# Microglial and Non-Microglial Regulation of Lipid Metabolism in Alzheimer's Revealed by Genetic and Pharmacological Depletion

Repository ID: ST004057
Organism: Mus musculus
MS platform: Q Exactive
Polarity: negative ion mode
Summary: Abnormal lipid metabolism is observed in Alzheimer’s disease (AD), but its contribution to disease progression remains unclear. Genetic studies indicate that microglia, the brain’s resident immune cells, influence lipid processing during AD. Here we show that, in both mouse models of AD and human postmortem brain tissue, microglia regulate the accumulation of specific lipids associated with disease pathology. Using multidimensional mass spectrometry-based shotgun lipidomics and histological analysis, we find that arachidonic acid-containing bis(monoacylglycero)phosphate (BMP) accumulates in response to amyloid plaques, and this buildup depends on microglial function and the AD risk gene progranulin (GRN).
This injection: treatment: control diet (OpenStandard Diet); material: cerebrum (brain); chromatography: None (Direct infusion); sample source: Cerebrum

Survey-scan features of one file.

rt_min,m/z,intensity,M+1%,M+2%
1.95,609.947,2.7e4,53,-
1.95,892.530,2.6e4,-,-
1.95,818.579,2.5e4,-,-
1.95,984.822,2.0e4,-,-
1.95,716.521,2.0e4,-,-
1.95,565.518,1.9e4,-,-
1.95,752.846,1.9e4,-,-
1.95,657.484,1.8e4,-,-
1.95,606.878,1.7e4,-,-
1.95,571.289,1.7e4,-,-
1.95,783.498,1.6e4,-,-
1.95,820.947,1.5e4,-,-
1.95,902.932,1.3e4,-,-
1.95,655.309,1.2e4,-,-
1.96,642.944,3.7e4,-,-
1.96,810.942,3.5e4,-,-
1.96,796.510,3.5e4,45,-
1.96,660.952,2.9e4,-,-
1.96,676.947,2.2e4,-,-
1.96,948.838,2.2e4,-,-
1.96,574.955,1.4e4,-,-
1.97,916.849,6.1e4,-,-
1.97,758.531,6.1e4,-,-
1.97,763.508,6.1e4,-,-
1.97,721.335,5.7e4,61,-
1.97,728.511,5.3e4,-,-
1.97,892.616,5.2e4,57,-
1.97,643.381,5.2e4,-,-
1.97,876.621,5.1e4,52,-
1.97,836.941,5.0e4,-,-
1.97,803.561,5.0e4,-,-
1.97,821.543,4.9e4,-,-
1.97,772.526,4.9e4,-,-
1.97,844.605,4.6e4,52,-
1.97,854.495,4.6e4,-,-
1.97,812.578,4.4e4,41,-
1.97,703.299,4.3e4,-,-
1.97,758.969,4.0e4,147,-
1.97,709.368,4.0e4,58,-
1.97,794.544,3.9e4,69,-
1.97,742.385,3.8e4,-,-
1.97,703.402,3.8e4,-,-
1.97,710.431,3.7e4,-,-
1.97,819.516,3.6e4,-,-
1.97,876.585,3.5e4,-,-
1.97,973.548,3.5e4,-,-
1.97,807.547,3.5e4,-,-
1.97,818.532,3.5e4,-,-
1.97,917.485,3.5e4,-,-
1.97,782.432,3.4e4,-,-
1.97,587.319,3.4e4,-,-
1.97,742.938,3.3e4,-,-
1.97,728.557,3.2e4,-,-
1.97,679.358,3.2e4,-,-
1.97,596.469,3.2e4,-,-
1.97,598.358,3.1e4,-,-
1.97,830.590,3.1e4,-,-
1.97,874.605,3.1e4,-,-
1.97,700.525,3.0e4,-,-
1.97,771.475,3.0e4,-,-
1.97,821.854,3.0e4,-,-
1.97,913.527,2.9e4,-,-
1.97,608.283,2.9e4,-,-
1.97,907.531,2.9e4,-,-
1.97,581.513,2.8e4,-,-
1.97,870.620,2.8e4,-,-
1.97,715.000,2.7e4,74,-
1.97,700.498,2.7e4,-,-
1.97,792.935,2.6e4,-,-
1.97,690.386,2.6e4,-,-
1.97,730.545,2.5e4,-,-
1.97,659.945,2.5e4,-,-
1.97,789.476,2.5e4,-,-
1.97,624.278,2.4e4,-,-
1.97,719.397,2.3e4,-,-
1.97,659.548,2.3e4,-,-
1.97,976.927,2.3e4,-,-
1.97,835.563,2.3e4,-,-
1.97,860.523,2.3e4,-,-
1.97,802.405,2.2e4,-,-
1.97,860.541,2.2e4,-,-
1.97,814.594,2.2e4,-,-
1.97,739.379,2.1e4,-,-
1.97,679.466,2.1e4,-,-
1.97,564.341,2.0e4,-,-
1.97,586.322,2.0e4,-,-
1.97,567.533,2.0e4,-,-
1.97,571.350,1.9e4,-,-
1.97,783.476,1.9e4,-,-
1.97,664.346,1.9e4,-,-
1.97,936.838,1.8e4,-,-
1.97,617.330,1.7e4,-,-
1.97,817.500,1.7e4,-,-
1.97,586.349,1.7e4,-,-
1.97,564.278,1.7e4,-,-
1.97,966.849,1.7e4,-,-
1.97,624.952,1.7e4,-,-
1.97,880.607,1.6e4,-,-
1.97,759.937,1.6e4,-,-
1.97,684.539,1.5e4,-,-
1.97,690.942,1.5e4,-,-
1.97,914.581,1.5e4,-,-
1.97,861.231,1.5e4,-,-
1.97,925.923,1.4e4,-,-
1.97,567.272,1.4e4,-,-
1.98,557.309,2.3e4,-,-
1.98,858.620,2.1e4,-,-
2.00,937.937,2.0e4,-,-
2.00,983.811,1.7e4,-,-
2.00,613.300,1.5e4,-,-
2.01,632.437,1.3e4,-,-
2.02,710.468,5.3e4,80,-
2.02,762.998,5.1e4,-,-
2.02,740.008,4.5e4,69,-
2.02,630.375,3.7e4,-,-
2.02,785.489,3.5e4,-,-
2.02,796.483,3.3e4,92,-
2.02,795.514,3.0e4,-,-
2.02,685.515,2.8e4,-,-
2.02,758.495,2.6e4,-,-
2.02,634.323,2.5e4,-,-
2.02,721.461,2.4e4,114,-
2.02,829.461,2.3e4,-,-
2.02,954.839,2.1e4,-,-
2.02,584.416,2.1e4,-,-
2.02,683.499,2.0e4,-,-
2.02,594.961,1.8e4,-,-
2.02,875.609,1.8e4,-,-
2.02,744.951,1.8e4,-,-
2.02,606.377,1.6e4,-,-
2.02,996.877,1.4e4,-,-
2.02,802.955,1.3e4,-,-
2.02,751.525,1.3e4,-,-
2.02,588.410,1.1e4,-,-
2.02,806.543,5.2e4,-,-
2.02,802.557,5.2e4,-,-
2.02,798.535,4.5e4,32,-
2.02,834.567,4.1e4,-,-
2.02,770.504,4.0e4,-,-
2.02,771.978,3.7e4,-,-
2.02,711.978,3.6e4,-,-
2.02,593.407,3.4e4,-,-
2.02,801.402,3.3e4,-,-
2.02,746.485,3.3e4,-,-
2.02,759.534,3.2e4,-,-
2.02,862.555,3.2e4,-,-
2.02,852.572,3.1e4,-,-
2.02,859.471,3.0e4,-,-
2.02,633.331,3.0e4,-,-
2.02,758.386,2.8e4,-,-
2.02,704.404,2.7e4,-,-
2.02,812.443,2.7e4,-,-
2.02,982.863,2.7e4,-,-
2.02,647.463,2.4e4,-,-
2.02,732.433,2.3e4,-,-
2.02,699.476,2.3e4,-,-
2.02,770.426,2.2e4,-,-
2.02,958.919,2.2e4,-,-
2.02,819.535,2.2e4,-,-
2.02,733.413,2.1e4,69,-
2.02,736.438,2.0e4,-,-
2.02,913.578,1.9e4,-,-
2.02,752.513,1.9e4,-,-
2.02,866.589,1.8e4,-,-
2.02,729.012,1.8e4,-,-
2.02,557.333,1.6e4,-,-
2.02,888.847,1.5e4,-,-
2.02,709.941,1.5e4,-,-
2.02,587.501,1.5e4,-,-
2.02,580.961,1.3e4,-,-
2.03,943.537,4.3e4,76,-
2.03,602.426,3.4e4,-,-
2.03,646.360,3.4e4,-,-
2.03,806.527,3.4e4,-,-
2.03,689.393,3.1e4,-,-
2.03,618.329,2.7e4,-,-
2.03,781.518,2.3e4,-,-
2.03,719.466,2.2e4,-,-
2.03,768.954,2.0e4,-,-
2.03,676.371,1.6e4,-,-
2.03,847.529,1.5e4,-,-
2.03,648.340,1.4e4,-,-
2.03,718.401,1.2e4,-,-
2.04,795.977,1.4e4,-,-
2.04,721.479,1.3e4,-,-
2.04,733.461,1.1e4,-,-
2.07,776.506,1.5e4,-,-
2.08,665.438,4.0e4,-,-
2.08,886.937,1.1e4,-,-
2.08,805.518,5.7e4,-,-
2.08,774.497,5.1e4,-,-
2.08,678.402,4.3e4,-,-
2.08,876.934,4.2e4,-,-
2.08,836.575,4.0e4,-,-
2.08,974.784,3.9e4,-,-
2.08,812.578,3.6e4,-,-
2.08,746.468,3.3e4,-,-
2.08,834.580,3.0e4,-,-
2.08,822.541,2.5e4,-,-
2.08,801.545,2.5e4,-,-
2.08,855.498,2.4e4,82,-
2.08,694.954,2.4e4,-,-
2.08,626.949,2.1e4,-,-
2.08,807.533,2.1e4,-,-
2.08,776.552,1.9e4,-,-
2.08,797.488,1.9e4,-,-
2.08,711.365,1.7e4,-,-
2.08,976.780,1.6e4,-,-
2.08,618.375,1.5e4,-,-
2.08,759.937,1.5e4,-,-
2.08,986.931,1.5e4,-,-
2.08,768.528,1.4e4,-,-
2.08,722.451,1.4e4,-,-
2.08,867.504,1.4e4,-,-
2.08,709.962,1.4e4,-,-
2.09,863.608,4.9e4,28,-
2.09,850.521,3.8e4,53,-
2.09,595.385,1.6e4,-,-
2.10,960.933,6.2e4,-,-
2.10,721.500,5.9e4,-,-
2.10,734.469,5.6e4,-,-
2.10,722.467,5.3e4,-,-
2.10,709.368,4.7e4,-,-
2.10,764.522,3.6e4,64,-
2.10,835.487,3.4e4,-,-
2.10,785.992,3.4e4,-,-
2.10,842.931,3.3e4,-,-
2.10,868.948,3.0e4,-,-
2.10,784.510,2.6e4,-,-
2.10,902.931,2.3e4,-,-
2.10,938.830,2.3e4,-,-
2.10,781.531,2.2e4,66,-
2.10,865.570,2.1e4,-,-
2.10,567.272,2.0e4,-,-
2.10,860.522,2.0e4,-,-
2.10,754.440,2.0e4,-,-
2.10,664.346,1.9e4,-,-
2.10,775.933,1.8e4,-,-
2.10,841.564,1.7e4,-,-
2.10,754.572,1.7e4,-,-
2.10,822.522,1.6e4,-,-
2.10,644.957,1.5e4,-,-
2.10,704.958,1.5e4,-,-
2.10,872.635,1.4e4,-,-
2.10,820.947,1.4e4,-,-
2.10,983.843,1.2e4,-,-
2.14,776.557,1.8e4,-,-
2.14,814.594,1.2e4,-,-
2.15,958.918,1.3e4,-,-
2.15,983.811,9.9e3,-,-
2.15,575.316,8.6e3,-,-
2.16,762.496,5.7e4,-,-
2.16,599.319,9.3e3,-,-
2.16,729.454,8.0e3,-,-
2.16,686.855,7.9e3,-,-
2.16,768.544,7.7e3,-,-
2.16,888.847,7.4e3,-,-
2.16,875.927,6.5e3,-,-
2.18,853.576,1.1e4,-,-
2.20,730.545,8.8e3,-,-
2.23,834.493,2.1e4,-,-
2.23,866.588,1.4e4,-,-
2.23,634.323,1.2e4,-,-
2.23,729.542,1.2e4,-,-
2.23,802.406,1.0e4,-,-
2.23,809.612,9.4e3,-,-
2.24,605.317,6.3e3,-,-
2.28,747.496,1.0e4,-,-
2.28,567.272,7.5e3,-,-
2.28,993.926,7.3e3,-,-
2.28,783.436,6.9e3,-,-
2.30,790.936,1.5e4,-,-
2.30,914.581,1.4e4,-,-
2.30,900.857,1.1e4,-,-
2.32,678.463,2.5e4,-,-
2.32,644.958,8.6e3,-,-
2.33,676.947,2.5e4,-,-
2.34,604.313,5.8e4,-,-
2.34,810.943,3.6e4,-,-
2.34,685.515,2.9e4,-,-
2.34,594.961,1.6e4,-,-
2.34,690.943,1.3e4,-,-
2.35,960.933,6.2e4,-,-
2.35,892.928,6.1e4,-,-
2.35,712.484,6.1e4,-,-
2.35,758.531,5.9e4,76,-
2.35,734.970,5.8e4,-,-
2.35,770.951,5.8e4,-,-
2.35,853.843,5.7e4,-,-
2.35,916.850,5.5e4,-,-
2.35,721.335,5.5e4,58,-
2.35,812.578,5.4e4,37,-
2.35,759.476,5.3e4,114,-
2.35,772.526,5.3e4,-,-
2.35,821.544,5.2e4,58,-
2.35,844.605,5.0e4,-,-
2.35,830.590,5.0e4,35,-
2.35,892.615,5.0e4,67,-
2.35,764.522,4.8e4,56,-
2.35,746.469,4.8e4,93,-
2.35,709.369,4.7e4,54,-
2.35,770.503,4.6e4,-,-
2.35,792.935,4.6e4,-,-
2.35,841.499,4.6e4,-,-
2.35,801.403,4.6e4,-,-
2.35,852.573,4.4e4,-,-
2.35,836.575,4.4e4,-,-
2.35,785.489,4.4e4,-,-
2.35,643.381,4.3e4,-,-
2.35,854.495,4.3e4,83,-
2.35,718.464,4.3e4,67,-
2.35,722.468,4.3e4,92,-
2.35,703.299,4.3e4,-,-
2.35,703.403,4.2e4,-,-
2.35,856.507,4.2e4,-,-
2.35,758.495,4.2e4,-,-
2.35,876.585,4.2e4,-,-
2.35,870.620,4.1e4,-,-
2.35,771.476,4.1e4,131,-
2.35,782.432,4.1e4,-,-
2.35,846.525,4.0e4,52,-
2.35,758.469,3.9e4,-,-
2.35,726.944,3.8e4,-,-
2.35,942.924,3.8e4,-,-
2.35,781.531,3.8e4,-,-
2.35,733.413,3.6e4,-,-
2.35,596.470,3.6e4,-,-
2.35,700.525,3.6e4,-,-
2.35,794.948,3.6e4,85,-
2.35,647.464,3.6e4,-,-
2.35,782.496,3.6e4,-,-
2.35,664.426,3.5e4,-,-
2.35,976.927,3.5e4,-,-
2.35,646.360,3.5e4,-,-
2.35,742.537,3.5e4,-,-
2.35,938.831,3.5e4,-,-
2.35,818.532,3.5e4,-,-
2.35,728.557,3.4e4,-,-
2.35,699.477,3.4e4,-,-
2.35,917.486,3.4e4,61,-
2.35,609.948,3.4e4,-,-
2.35,913.579,3.4e4,-,-
2.35,719.398,3.3e4,-,-
2.35,776.941,3.3e4,-,-
2.35,659.548,3.2e4,-,-
2.35,787.853,3.2e4,-,-
2.35,632.436,3.2e4,-,-
2.35,902.636,3.2e4,-,-
2.35,557.309,3.2e4,-,-
2.35,576.952,3.2e4,-,-
2.35,664.346,3.1e4,-,-
2.35,789.476,3.1e4,-,-
2.35,716.521,3.1e4,-,-
2.35,821.854,3.0e4,-,-
2.35,988.841,3.0e4,-,-
2.35,801.545,3.0e4,-,-
2.35,744.553,3.0e4,-,-
2.35,598.359,3.0e4,-,-
2.35,694.954,2.9e4,114,-
2.35,553.279,2.9e4,-,-
2.35,835.570,2.9e4,-,-
2.35,874.605,2.9e4,-,-
2.35,968.941,2.9e4,-,-
2.35,729.542,2.9e4,65,-
2.35,608.283,2.9e4,-,-
2.35,910.936,2.9e4,-,-
2.35,973.548,2.9e4,-,-
2.35,934.940,2.9e4,-,-
2.35,774.999,2.8e4,-,-
2.35,877.625,2.7e4,-,-
2.35,971.940,2.7e4,-,-
2.35,744.951,2.6e4,-,-
2.35,892.530,2.6e4,-,-
2.35,907.531,2.6e4,-,-
2.35,624.279,2.6e4,-,-
2.35,700.482,2.5e4,77,-
2.35,659.945,2.5e4,-,-
2.35,784.511,2.5e4,-,-
2.35,913.528,2.5e4,-,-
2.35,692.941,2.4e4,-,-
2.35,584.416,2.4e4,-,-
2.35,564.342,2.4e4,-,-
2.35,776.507,2.4e4,-,-
2.35,754.573,2.4e4,-,-
2.35,825.931,2.3e4,-,-
2.35,941.802,2.3e4,-,-
2.35,754.441,2.3e4,-,-
2.35,997.825,2.3e4,-,-
2.35,872.636,2.2e4,-,-
2.35,966.850,2.1e4,-,-
2.35,564.278,2.1e4,-,-
2.35,662.338,2.1e4,-,-
2.35,683.499,2.0e4,-,-
2.35,802.956,2.0e4,-,-
2.35,634.324,2.0e4,-,-
2.35,679.359,2.0e4,-,-
2.35,834.947,2.0e4,-,-
2.35,729.012,2.0e4,-,-
2.35,783.476,2.0e4,-,-
2.35,902.932,1.9e4,-,-
